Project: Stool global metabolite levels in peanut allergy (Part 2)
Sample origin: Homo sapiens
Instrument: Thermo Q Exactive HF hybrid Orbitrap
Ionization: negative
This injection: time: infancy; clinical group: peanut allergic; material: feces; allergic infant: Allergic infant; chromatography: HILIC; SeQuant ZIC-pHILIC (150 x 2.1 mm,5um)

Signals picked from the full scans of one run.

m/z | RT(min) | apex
106.0402 | 3.00 | 8.0e4
553.3203 | 3.00 | 7.9e4
213.1860 | 3.00 | 7.7e4
213.0288 | 3.00 | 7.4e4
270.6178 | 3.00 | 6.5e4
383.1530 | 3.00 | 6.4e4
304.1173 | 3.00 | 6.1e4
240.1728 | 3.00 | 5.7e4
214.0839 | 3.03 | 3.8e5
242.1071 | 3.03 | 2.2e5
239.1652 | 3.03 | 2.1e5
363.2177 | 3.03 | 2.1e5
285.6453 | 3.03 | 1.9e5
523.3277 | 3.03 | 1.9e5
354.2397 | 3.03 | 1.7e5
300.3479 | 3.03 | 1.6e5
278.1358 | 3.03 | 1.4e5
241.1809 | 3.03 | 1.3e5
243.1965 | 3.03 | 1.2e5
537.3069 | 3.03 | 1.1e5
253.6154 | 3.03 | 1.0e5
228.1177 | 3.03 | 9.9e4
325.2017 | 3.03 | 9.9e4
484.2004 | 3.03 | 9.8e4
545.2790 | 3.03 | 9.1e4
265.1084 | 3.03 | 9.0e4
308.6347 | 3.03 | 8.6e4
398.1643 | 3.03 | 8.5e4
284.1349 | 3.03 | 8.0e4
509.3484 | 3.03 | 7.1e4
285.1352 | 3.03 | 6.9e4
292.1515 | 3.03 | 6.8e4
269.1398 | 3.03 | 6.7e4
269.1307 | 3.03 | 6.3e4
306.1783 | 3.03 | 6.0e4
475.3064 | 3.03 | 6.0e4
531.2997 | 3.06 | 4.1e5
171.1387 | 3.06 | 3.0e5
319.1914 | 3.06 | 2.4e5
324.2182 | 3.06 | 2.3e5
